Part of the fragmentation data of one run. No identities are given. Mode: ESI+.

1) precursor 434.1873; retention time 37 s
**vs [>70%]** 434.1893
**m [10-30%]** 127.0833
**w [<10%]** 156.0789, 169.0916, 170.1015, 196.0765, 217.0509, 251.1052, 314.0787, 323.1546, 333.0552, 417.1708, 432.1592, 432.2411

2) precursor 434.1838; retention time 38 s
**vs [>70%]** 434.1870
**m [10-30%]** 169.0969
**w [<10%]** 116.0691, 138.0540, 217.0667, 233.1009, 243.1233, 247.1268, 292.1794, 323.1587, 333.0724, 392.1758, 415.1773, 416.1711

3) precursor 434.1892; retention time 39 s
**vs [>70%]** 434.1893
**m [10-30%]** 127.0891, 169.0969
**w [<10%]** 147.0812, 201.0684, 216.0960, 219.0500, 258.0790, 266.1021, 267.0882, 306.1413, 374.1653, 421.4090, 432.2006

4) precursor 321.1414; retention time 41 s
**vs [>70%]** 128.0722
**m [10-30%]** 194.0824, 277.1577
**w [<10%]** 110.0653, 127.0829, 129.0720, 129.1022, 133.0876, 157.0649, 177.0558, 182.1146, 205.1960, 245.0248, 291.1638

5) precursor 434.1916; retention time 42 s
**vs [>70%]** 434.1880
**w [<10%]** 86.0990, 127.0862, 169.0970, 171.1003, 201.0718, 217.0643, 234.1203, 264.1229, 272.1437, 323.1516, 325.1476, 392.1764, 416.1782

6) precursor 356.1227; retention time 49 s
**vs [>70%]** 224.0795
**s [30-70%]** 178.0710
**m [10-30%]** 136.0755, 225.0786, 288.9469
**w [<10%]** 140.1091, 161.0463, 185.0513, 192.1024, 209.1064, 244.0984, 251.1221, 269.0128, 346.1261

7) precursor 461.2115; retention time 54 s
**vs [>70%]** 242.0992
**s [30-70%]** 253.0662
**m [10-30%]** 243.1025
**w [<10%]** 86.0958, 187.0802, 215.1367, 216.0956, 224.0892, 233.1582, 247.1292, 253.0295, 254.0694, 364.1711, 373.1799

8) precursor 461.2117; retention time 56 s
**vs [>70%]** 242.1001
**s [30-70%]** 253.0670
**m [10-30%]** 243.1059, 254.0689
**w [<10%]** 85.0324, 116.0711, 158.0841, 172.1011, 229.1476, 231.0807, 244.1066, 276.0745, 277.0697, 442.1529

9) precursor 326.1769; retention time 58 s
**vs [>70%]** 326.1790
**m [10-30%]** 110.0696, 114.0550, 132.0724, 136.0715, 147.0757, 157.0774, 166.0544, 179.1188, 184.1073, 195.1227, 236.0795, 307.1189, 324.1657

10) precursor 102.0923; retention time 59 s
**vs [>70%]** 102.0907
**m [10-30%]** 84.0450
**w [<10%]** 84.0802, 88.9924, 97.0315

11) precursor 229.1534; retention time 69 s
**vs [>70%]** 229.1532
**m [10-30%]** 85.0288
**w [<10%]** 86.0998, 105.0321, 114.9693, 168.0645, 173.0554, 185.0057, 186.9587, 202.0496, 220.1274, 221.0656, 224.1025, 226.1253

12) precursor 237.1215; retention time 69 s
**vs [>70%]** 120.0820
**m [10-30%]** 119.8885, 121.0846, 177.0556, 181.0775, 192.1142, 193.0519, 194.0737, 196.0974
**w [<10%]** 122.0870, 176.0653, 186.1239, 191.0315, 195.1153

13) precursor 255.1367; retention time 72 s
**vs [>70%]** 175.1227
**s [30-70%]** 148.1140
**m [10-30%]** 84.0825, 97.0540, 140.0319, 149.1177, 152.0695, 237.1230, 238.1271
**w [<10%]** 112.0488, 130.0940, 132.0779, 148.0866, 187.0339

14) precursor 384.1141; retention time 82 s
**vs [>70%]** 252.0736, 384.1187
**s [30-70%]** 253.0760
**m [10-30%]** 136.0643, 146.0661, 162.0796, 188.0567, 203.0338, 215.1342, 242.9456, 252.1378, 341.0362, 366.0902, 382.2366

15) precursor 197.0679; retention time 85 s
**vs [>70%]** 197.0695
**s [30-70%]** 140.0449
**w [<10%]** 131.9506, 134.9705, 150.0904, 153.1008, 154.0880, 155.0230, 165.1116, 167.9147, 168.0591, 169.0797, 174.9815, 195.0739

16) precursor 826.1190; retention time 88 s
**vs [>70%]** 622.0309
**s [30-70%]** 188.0699, 205.0959
**m [10-30%]** 604.5995, 623.0312
**w [<10%]** 209.0602, 332.8393, 366.9691, 422.8871, 456.0025, 487.1061, 513.1898, 621.9765, 624.0417

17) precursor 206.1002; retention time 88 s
**vs [>70%]** 188.0709
**s [30-70%]** 146.0591
**m [10-30%]** 118.0659, 144.0821, 189.0742
**w [<10%]** 119.0696, 132.0797, 142.0637, 143.0725, 145.0848, 147.0648, 159.0944, 170.0619

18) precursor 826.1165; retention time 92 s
**vs [>70%]** 622.0255
**m [10-30%]** 188.0687, 205.0973
**w [<10%]** 189.0756, 206.1054, 206.9720, 245.9382, 287.9936, 475.9875, 540.0029, 558.0181, 621.9621, 623.0275, 624.0334

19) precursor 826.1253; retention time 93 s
**vs [>70%]** 622.0300
**m [10-30%]** 188.0723, 205.0969, 540.0171
**w [<10%]** 189.0722, 206.0997, 232.8604, 247.0883, 265.9467, 269.9380, 457.1334, 621.9587, 623.0362, 624.0421

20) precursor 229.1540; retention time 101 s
**vs [>70%]** 116.0720
**s [30-70%]** 86.0959, 229.1573
**m [10-30%]** 181.9512
**w [<10%]** 101.0582, 152.0725, 159.9636, 164.9471, 167.1076, 182.1076, 186.1187, 204.9671, 212.1187, 215.1173

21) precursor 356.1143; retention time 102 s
**vs [>70%]** 178.0718, 224.0784
**m [10-30%]** 207.1100, 337.0867, 354.1675
**w [<10%]** 120.0475, 212.1067, 221.1350, 235.1051, 245.1103, 262.1118, 264.0143, 286.0491, 300.0693

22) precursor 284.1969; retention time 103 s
**vs [>70%]** 284.1963
**m [10-30%]** 81.0457, 83.0600, 125.0701, 141.0455, 142.0974, 151.1206, 155.0799, 182.0819, 221.0892, 248.1740, 249.0906, 266.1851, 268.0853

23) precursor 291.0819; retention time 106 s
**vs [>70%]** 289.0903
**s [30-70%]** 291.0852
**m [10-30%]** 231.0844
**w [<10%]** 86.0604, 86.0986, 122.0611, 132.0702, 187.1013, 200.9278, 218.1234, 221.0750, 239.0755, 243.1166, 289.1263

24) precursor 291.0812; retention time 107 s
**vs [>70%]** 289.0897
**s [30-70%]** 291.0850
**m [10-30%]** 231.0847
**w [<10%]** 116.0716, 132.0647, 135.0169, 144.0506, 144.1040, 195.0569, 220.1263, 221.0623, 232.0867, 245.0908, 258.0842

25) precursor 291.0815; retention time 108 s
**vs [>70%]** 289.0902
**s [30-70%]** 291.0842
**w [<10%]** 120.0846, 131.0845, 132.0687, 132.1082, 172.0763, 177.0402, 189.1220, 195.0534, 207.0587, 225.0553, 231.0818, 276.1455

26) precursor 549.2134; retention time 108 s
**vs [>70%]** 297.0908
**m [10-30%]** 275.1068, 298.0970
**w [<10%]** 86.0991, 195.0612, 229.0918, 238.0842, 258.1199, 276.1123, 295.1564, 299.0972, 307.0529, 547.2529, 547.2960

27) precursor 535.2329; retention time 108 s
**vs [>70%]** 297.0902
**m [10-30%]** 261.1315, 298.0987
**w [<10%]** 189.0872, 262.1319, 282.1427, 291.0738, 300.1147, 318.1255, 320.2217, 328.7298, 337.8943, 357.0773, 533.2327

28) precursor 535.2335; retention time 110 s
**vs [>70%]** 297.0923
**m [10-30%]** 261.1293, 298.0984
**w [<10%]** 185.1668, 197.1028, 215.1387, 217.0883, 262.1418, 291.0752, 299.1022, 320.0106, 395.9489, 418.1649, 533.2686

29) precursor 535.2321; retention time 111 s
**vs [>70%]** 297.0915
**m [10-30%]** 261.1309, 298.0910
**w [<10%]** 136.0635, 165.8246, 206.1056, 215.1319, 229.1568, 266.1799, 281.0982, 291.0701, 299.0967, 368.1634, 533.3117

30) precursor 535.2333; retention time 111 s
**vs [>70%]** 297.0920
**m [10-30%]** 261.1305, 298.0966
**w [<10%]** 166.0856, 229.1500, 257.0923, 262.1319, 280.1203, 281.1130, 296.1195, 296.1628, 330.1245, 533.2650, 535.2254

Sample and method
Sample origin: Homo sapiens
Mass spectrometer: maXis impact HD
Extract: 90% ethanol-water
Method: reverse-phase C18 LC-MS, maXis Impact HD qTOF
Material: stool (fecal swab)
Data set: American Gut Phase 1 - Metabolomics
Accession: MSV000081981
